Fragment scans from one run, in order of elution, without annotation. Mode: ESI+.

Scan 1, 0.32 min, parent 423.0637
strong (>30%): 365.1054
medium (5-30%): 80.9480 185.0420 203.0524

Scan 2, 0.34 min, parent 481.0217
strong (>30%): 365.1054
medium (5-30%): 80.9480 185.0419 203.0525 222.9594
weak (<5%): 180.9481 445.0303

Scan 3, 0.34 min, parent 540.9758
strong (>30%): 365.1055
medium (5-30%): 80.9480 185.0422 203.0522
weak (<5%): 76.0992 78.0410 82.9450 94.1168 135.9870 193.8953 222.8947 280.9196 282.9165

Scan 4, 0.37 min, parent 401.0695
strong (>30%): 245.0505
medium (5-30%): 143.0188 155.0187 161.0296 167.0194 173.0295 185.0285 227.0404 239.0167 245.0744 257.0504 263.0611 275.0606 305.0718

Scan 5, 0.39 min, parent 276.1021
strong (>30%): 200.0851
medium (5-30%): 138.0547 141.0114 244.0748 276.1015
weak (<5%): 125.0167 126.0545 144.0653 173.0203 185.0005 185.0619 202.1010 232.0934

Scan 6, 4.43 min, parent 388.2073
strong (>30%): 388.2074
medium (5-30%): 176.0660 186.0502 370.1974
weak (<5%): 77.8895 215.0526 250.8149 326.2058 343.2694

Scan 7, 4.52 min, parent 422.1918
strong (>30%): 422.1916
medium (5-30%): 210.0503 220.0342 387.7329 389.8583 404.1805

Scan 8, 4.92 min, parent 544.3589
strong (>30%): 146.9817 441.2974 457.2924 544.3584
medium (5-30%): 86.0965 339.2896 485.2614
weak (<5%): 174.1494 197.1637 259.1352 282.2796 364.0999 365.3455 387.1211

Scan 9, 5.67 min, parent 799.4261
strong (>30%): 799.4251
medium (5-30%): 237.9373 311.1367 383.1566 496.2408 735.4257

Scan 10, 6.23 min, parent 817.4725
strong (>30%): 373.1736 817.4716
medium (5-30%): 188.0679 226.1052 325.1511 467.2878
weak (<5%): 243.1832 328.3242 351.8840 549.3577 718.0934 809.3320

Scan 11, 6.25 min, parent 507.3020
strong (>30%): 97.0284 194.9997 507.3023
medium (5-30%): 104.9682 164.9888 237.0103
weak (<5%): 85.9240 122.9781 189.1530 194.1115 218.9980 387.1812 391.9557 461.2177

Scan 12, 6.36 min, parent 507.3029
strong (>30%): 97.0284 507.3019
medium (5-30%): 104.9680 194.9998 237.0107
weak (<5%): 140.9578 164.9891 169.9490 219.0003 265.9831 317.0697 350.6809 410.2821

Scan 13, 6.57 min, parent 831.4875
strong (>30%): 387.1892 831.4874
medium (5-30%): 188.0681 240.1203 291.0782 325.1534 410.7718 467.2866
weak (<5%): 112.9214 140.0302 238.2797 491.2080

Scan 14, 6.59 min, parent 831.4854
strong (>30%): 387.1895 831.4850
medium (5-30%): 119.1098 188.0682 240.1209 467.2867 495.3556 806.3094

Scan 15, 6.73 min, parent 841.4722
strong (>30%): 841.4700
medium (5-30%): 106.8842 192.1968 311.1357 397.1734 510.2575 542.2518 657.3228

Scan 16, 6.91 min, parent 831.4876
strong (>30%): 831.4868
medium (5-30%): 95.0328 188.0684 200.2396 219.2485 227.2422 250.8184 293.7339 314.7694 324.2122 383.1404 383.1906 471.2828

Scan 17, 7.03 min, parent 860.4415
strong (>30%): 771.3934
medium (5-30%): 266.1379 269.1263 397.1685 413.2029 510.2582 566.3199 629.3011 655.3468 658.3296 671.3421 699.3328 797.4388 822.6686

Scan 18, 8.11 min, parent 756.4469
strong (>30%): 756.4478
medium (5-30%): 444.2552 626.3830
weak (<5%): 95.0853 155.9028 205.1192 594.3615 608.3712

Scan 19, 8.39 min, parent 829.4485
strong (>30%): 184.0732 829.4471
medium (5-30%): 86.0965 185.0765 811.5619
weak (<5%): 124.9994 178.0424 200.1663 377.9936 402.1513 692.7049 752.0651

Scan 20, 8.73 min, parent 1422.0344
strong (>30%): 539.2418 551.4652
medium (5-30%): 507.4391 893.5551
weak (<5%): 538.2202 549.6612 595.3699 615.2622 667.4565 978.4970

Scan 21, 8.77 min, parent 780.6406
strong (>30%): 252.1442 516.3888 780.6346
medium (5-30%): 100.0755 118.0863 454.3889 498.3789 580.3088
weak (<5%): 90.9890

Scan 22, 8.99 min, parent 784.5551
strong (>30%): 608.5234 784.5554
medium (5-30%): 184.0731
weak (<5%): 80.4471 82.2671 84.6070 101.5013 110.4395 206.6981

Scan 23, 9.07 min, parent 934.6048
strong (>30%): 550.5189
medium (5-30%): 95.0855 244.2270 306.3153 324.3261 532.5067 568.5286
weak (<5%): 81.0700 97.1008 241.0500 352.8759 461.3955 486.3823 715.6635

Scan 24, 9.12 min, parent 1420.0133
strong (>30%): 539.2414 549.4485
medium (5-30%): 505.4220 893.5497
weak (<5%): 197.1185 714.3600 1299.5905

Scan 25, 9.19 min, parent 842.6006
strong (>30%): 184.0733 289.2155
medium (5-30%): 86.0965 125.0001 165.1272 307.2261 339.2901 627.4996 645.5099
weak (<5%): 81.0701 95.0856 161.1328 261.2214 363.2539

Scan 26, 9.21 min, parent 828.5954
strong (>30%): 741.5272
medium (5-30%): 347.2190 459.2715 587.4285 828.5965
weak (<5%): 113.0574 685.4973 725.5319 769.5207

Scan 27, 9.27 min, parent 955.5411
strong (>30%): 513.1771 523.1568 555.1873 572.1913 627.2073 645.2206
medium (5-30%): 111.0198 173.9328 270.8859 473.6851 551.1873 609.2021 677.2443 838.9912

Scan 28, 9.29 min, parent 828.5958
strong (>30%): 741.5270
medium (5-30%): 184.0735 329.2098 347.2186 459.2729 725.5405 828.6004
weak (<5%): 85.0290 86.0962 113.0595 221.1153 350.7897 769.5290

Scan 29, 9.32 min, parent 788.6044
strong (>30%): 236.1491 788.6047
medium (5-30%): 115.9344 144.1018 184.0731 242.1724 482.3836 500.3937 506.3488 524.3593 550.3356 631.7654 701.5669
weak (<5%): 79.9348

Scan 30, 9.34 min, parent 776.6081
strong (>30%): 236.1491 446.3476 776.6039
medium (5-30%): 144.1017 184.0733 322.8464 331.2632 428.3363 509.6931 548.3968 566.4031 593.7354 609.3602 682.7592

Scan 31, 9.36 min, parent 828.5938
strong (>30%): 184.0730 741.5269 828.5965
medium (5-30%): 113.0594 329.2088 347.2186 459.2744 725.5295 769.5240
weak (<5%): 86.0965 124.9992 135.9302 441.2608 597.7689

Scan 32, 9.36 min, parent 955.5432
strong (>30%): 513.1763 523.1578 555.1877 572.1910 627.2073 645.2208
medium (5-30%): 551.1971 573.2048 677.2481
weak (<5%): 76.8950 463.4209 522.5836 563.9592 577.1788

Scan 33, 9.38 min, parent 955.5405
strong (>30%): 513.1780 523.1576 555.1862 572.1891 627.2093 645.2198
medium (5-30%): 551.1921 573.1957 609.1970 677.2476 899.3894
weak (<5%): 524.7872 595.1777 955.5432

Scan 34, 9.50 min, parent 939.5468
strong (>30%): 556.1952 629.2238
medium (5-30%): 497.1847
weak (<5%): 125.0719 504.5157 515.1970 524.1635 569.2019 574.2099 597.2034 600.1956 631.6556 798.8817

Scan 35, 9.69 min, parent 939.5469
strong (>30%): 556.1953 629.2238
medium (5-30%): 497.1830 661.2477
weak (<5%): 192.7785 347.2749 490.3782 569.2044

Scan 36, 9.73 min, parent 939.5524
strong (>30%): 556.1953 629.2244
medium (5-30%): 497.1819 569.2007
weak (<5%): 105.0879 310.9320 574.2087 685.3487 786.6003 934.2541

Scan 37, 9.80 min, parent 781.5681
strong (>30%): 781.5637
medium (5-30%): 118.0858 236.1495 252.1443 397.7086 516.3940 591.5120 647.4552 687.7480 709.5615 739.5686
weak (<5%): 307.8808 307.9295 529.1574

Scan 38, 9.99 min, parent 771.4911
strong (>30%): 771.4968
medium (5-30%): 81.0697 85.0287 97.0286 130.1109 134.0288 489.2451 523.3243

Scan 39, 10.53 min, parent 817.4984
strong (>30%): 749.5165
medium (5-30%): 311.2585 495.2913 538.2591 539.2620 617.9800
weak (<5%): 162.0822 179.8538 575.7628 625.1089 647.1481

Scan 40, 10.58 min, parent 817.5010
strong (>30%): 749.5170
medium (5-30%): 243.0853 495.2929 538.2602 539.2643 755.5270
weak (<5%): 145.8581 191.1240 208.9627 240.1822 315.8059

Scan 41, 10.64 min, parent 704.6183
strong (>30%): 617.5475 630.5790
medium (5-30%): 704.6179
weak (<5%): 212.1588

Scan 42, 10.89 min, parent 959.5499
strong (>30%): 545.2156 649.2273 681.2500 959.5477
medium (5-30%): 305.0533 523.2296 563.2226 567.2194 571.1949 599.2499 605.2369
weak (<5%): 282.9833 355.6852 562.2098

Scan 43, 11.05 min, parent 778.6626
strong (>30%): 236.1494 514.4124 778.6666
medium (5-30%): 144.1020 162.1122 482.3828 495.2906 496.3974 500.3973
weak (<5%): 85.0283 143.0836 276.0076 364.2901 454.1929

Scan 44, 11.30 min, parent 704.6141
strong (>30%): 617.5490 630.5793
medium (5-30%): 103.0754
weak (<5%): 81.0703 123.1169 170.9180 183.9827 314.7062 338.2116 391.3952 564.3151 640.4451

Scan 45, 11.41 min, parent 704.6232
strong (>30%): 617.5499 630.5811
medium (5-30%): 704.6307
weak (<5%): 408.7324 630.4862

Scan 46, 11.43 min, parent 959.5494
strong (>30%): 545.2151 621.2322 649.2256
medium (5-30%): 527.2046 577.2429 927.5188
weak (<5%): 117.1360 194.7958 326.7881

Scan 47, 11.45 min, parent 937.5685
strong (>30%): 404.1969 492.2136 523.2340 627.2441 659.2719
medium (5-30%): 253.1337 283.1080 389.1748 400.1668 432.1931 460.1853 525.2144 599.2463 609.2320

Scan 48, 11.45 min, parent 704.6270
strong (>30%): 617.5518 630.5798
medium (5-30%): 617.4802 630.4858
weak (<5%): 312.1734

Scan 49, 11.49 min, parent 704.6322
strong (>30%): 617.5526 630.5817
medium (5-30%): 617.4760
weak (<5%): 294.1467 414.0945 441.5271 630.5050 637.7732 660.6298

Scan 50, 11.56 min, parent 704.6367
strong (>30%): 617.5485 630.5836
medium (5-30%): 617.4695
weak (<5%): 113.0598 120.0678 277.8761 293.8159 341.2704 342.7109 363.2498 413.7232 451.7979

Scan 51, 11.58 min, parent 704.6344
strong (>30%): 617.5486 630.5837
medium (5-30%): 617.4708
weak (<5%): 501.4672

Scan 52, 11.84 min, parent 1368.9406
strong (>30%): 439.2033 495.2659 551.3296 607.3911 663.4536
medium (5-30%): 383.1414
weak (<5%): 86.1170 126.1557 134.8909 420.4597 519.2700 620.5579

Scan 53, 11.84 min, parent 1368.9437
strong (>30%): 439.2037 495.2662 551.3289 607.3918 663.4541
medium (5-30%): 327.0786 383.1407
weak (<5%): 219.0767 440.2271 574.7599 601.9383 613.9244 632.3206 800.2365

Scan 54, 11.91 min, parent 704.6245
strong (>30%): 617.5507 630.5800
medium (5-30%): 704.6310
weak (<5%): 204.1914 231.1878 234.8418 448.3187 503.3277

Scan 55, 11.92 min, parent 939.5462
strong (>30%): 574.2413
medium (5-30%): 469.1862 501.2111 523.1990 524.2018 525.2116 541.2084 542.2129 573.2338 601.2292 629.2277 660.2366 661.2464
weak (<5%): 633.2627

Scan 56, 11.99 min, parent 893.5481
strong (>30%): 539.2412 615.2418
medium (5-30%): 481.1866 482.1893 614.2377 893.5509
weak (<5%): 510.2016 555.2207

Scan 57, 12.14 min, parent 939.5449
strong (>30%): 601.2305 602.2318 629.2274
medium (5-30%): 420.0925 514.1808 525.2176 526.2182 553.4885 555.1854 556.1910 574.2379 661.2441

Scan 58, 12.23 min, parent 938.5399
strong (>30%): 601.2292
medium (5-30%): 513.1767 525.2134 555.1875 628.2167
weak (<5%): 469.1870 527.1921 586.2012 660.2427 879.5259

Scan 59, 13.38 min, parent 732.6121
strong (>30%): 446.3837 732.6129
medium (5-30%): 144.1021 645.5042 658.5355
weak (<5%): 564.4473 645.1962

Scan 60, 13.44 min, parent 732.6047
strong (>30%): 446.3836 645.5045 732.6113
medium (5-30%): 144.1015 658.5406
weak (<5%): 85.1010 162.1123 425.9937

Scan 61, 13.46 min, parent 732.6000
strong (>30%): 446.3836 645.5056 732.6096
medium (5-30%): 446.3212 658.5328
weak (<5%): 94.1142 109.9689 113.0595 140.9372 144.1023 474.3878 505.1371 542.3114 656.7590

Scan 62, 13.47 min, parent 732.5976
strong (>30%): 446.3837 645.5050 732.6069
medium (5-30%): 144.1016 162.1124 658.5381
weak (<5%): 87.0447 90.9214 113.0595 164.2118 389.2659 391.2824 428.7845 576.3256

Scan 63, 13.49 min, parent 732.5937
strong (>30%): 446.3837 645.5052
medium (5-30%): 144.1018 658.5381
weak (<5%): 85.0288 85.1012 91.0540 162.1117 338.3969 389.2653 473.3708 476.4730

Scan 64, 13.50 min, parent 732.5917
strong (>30%): 446.3837 645.5055
medium (5-30%): 144.1019 658.5327
weak (<5%): 85.0285 113.0597 162.1124 391.2824

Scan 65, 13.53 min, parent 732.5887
strong (>30%): 446.3837 645.5055
medium (5-30%): 144.1022 389.2671 658.5389
weak (<5%): 85.0286 113.0596 162.1121 407.4349 545.7535 584.8492

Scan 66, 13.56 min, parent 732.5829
strong (>30%): 446.3836 645.5058
medium (5-30%): 113.0599 144.1017 658.5382
weak (<5%): 85.0285 389.2653

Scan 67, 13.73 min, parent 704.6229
strong (>30%): 617.5483 630.5822
medium (5-30%): 90.1049 158.9646 192.9855 226.9518 357.0923 694.4683 704.6201

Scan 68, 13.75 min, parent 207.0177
strong (>30%): 115.9641
medium (5-30%): 116.9719 133.9746 165.9910 184.0014
weak (<5%): 148.0866 156.9907 165.1135 190.0970

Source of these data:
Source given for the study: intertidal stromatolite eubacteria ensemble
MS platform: Q Exactive
Preparation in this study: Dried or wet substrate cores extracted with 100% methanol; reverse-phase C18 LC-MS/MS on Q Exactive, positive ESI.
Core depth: bottom
Time: day 1
Method: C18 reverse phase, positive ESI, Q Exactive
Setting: Middle of pool
Extract: methanol (100%)
Material: stromatolite substrate core
Dataset: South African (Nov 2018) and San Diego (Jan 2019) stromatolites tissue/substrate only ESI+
